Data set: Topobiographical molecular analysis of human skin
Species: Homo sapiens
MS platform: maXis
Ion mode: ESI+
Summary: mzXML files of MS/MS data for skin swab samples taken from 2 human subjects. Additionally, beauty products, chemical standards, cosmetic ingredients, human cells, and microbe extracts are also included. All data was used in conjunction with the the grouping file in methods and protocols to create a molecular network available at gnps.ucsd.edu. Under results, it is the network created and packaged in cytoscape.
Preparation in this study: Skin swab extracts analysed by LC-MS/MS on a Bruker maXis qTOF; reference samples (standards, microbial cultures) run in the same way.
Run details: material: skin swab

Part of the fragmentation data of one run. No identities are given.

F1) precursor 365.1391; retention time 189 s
mz,intensity
119.051,3
123.115,3
167.068,3
167.106,3
181.127,3
182.092,3
185.080,3
203.149,3
243.096,5
243.123,3
248.134,5
267.082,4
299.089,3
321.217,3
324.096,3
363.132,3
363.321,3
365.134,100

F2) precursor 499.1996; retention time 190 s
mz,intensity
110.976,7
208.095,6
221.118,7
227.125,7
234.176,7
322.108,8
337.100,17
342.101,7
354.997,7
355.158,8
364.205,8
389.166,7
463.160,7
478.215,6
496.692,7
497.175,10
497.234,7
499.192,100

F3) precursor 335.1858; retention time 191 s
mz,intensity
120.087,14
149.059,23
149.972,14
150.064,43
178.998,16
181.015,13
183.100,14
205.134,14
215.106,14
222.077,13
244.119,14
283.158,14
311.183,13
316.159,14
317.153,14
319.173,17
333.127,17
335.181,100

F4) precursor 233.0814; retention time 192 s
mz,intensity
157.085,3
167.948,3
173.094,3
173.992,5
179.000,4
192.061,4
194.952,4
198.813,4
201.082,4
208.081,3
216.096,4
233.078,100

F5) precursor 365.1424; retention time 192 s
mz,intensity
137.058,7
149.061,5
149.129,6
163.075,10
169.122,5
185.121,7
236.109,8
243.099,6
249.081,6
251.197,14
252.209,6
253.200,7
280.223,7
308.216,8
309.226,5
326.233,12
327.238,7
365.137,100

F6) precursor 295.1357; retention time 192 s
mz,intensity
113.097,8
121.040,15
125.052,9
140.050,9
165.071,8
181.046,12
197.010,17
201.016,8
207.078,8
217.030,8
249.048,11
269.064,9
276.126,10
277.155,100
278.152,14
281.138,9
285.065,9
293.130,13

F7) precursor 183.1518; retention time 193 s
mz,intensity
92.026,6
95.014,6
96.011,6
97.969,13
99.042,6
107.071,6
113.966,7
125.062,8
137.097,8
138.034,8
142.030,6
153.053,18
156.138,82
157.142,16
162.998,6
172.091,6
181.048,100
181.117,6

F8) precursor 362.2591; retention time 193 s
mz,intensity
105.034,16
109.101,11
123.116,8
163.075,73
164.076,10
193.901,7
213.058,8
214.145,8
215.177,10
233.191,38
234.194,14
251.200,56
280.224,20
308.221,54
309.229,11
326.233,100
327.235,28
344.238,9

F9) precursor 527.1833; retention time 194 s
mz,intensity
110.039,8
125.059,10
153.024,7
153.053,9
181.049,100
182.055,14
185.083,11
199.062,13
200.072,8
230.077,7
231.064,7
233.077,16
289.088,7
343.103,21
345.098,8
365.135,9
525.193,10
525.265,11

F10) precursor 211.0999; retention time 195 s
mz,intensity
105.034,49
106.038,8
109.101,2
149.060,100
150.064,11

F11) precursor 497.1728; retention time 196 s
mz,intensity
125.058,14
151.039,100
152.045,14
153.051,7
154.067,7
169.049,22
170.051,7
185.080,39
186.084,6
280.137,6
289.136,8
295.080,23
297.147,14
298.147,9
313.093,38
314.092,12
315.152,6
337.108,7

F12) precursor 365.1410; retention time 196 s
mz,intensity
151.112,72
152.118,81
173.081,81
177.088,78
221.106,72
225.115,72
229.149,91
231.100,75
236.075,81
243.093,72
246.103,75
291.120,94
310.205,78
323.159,72
329.174,91
342.175,100
343.018,72
363.187,97
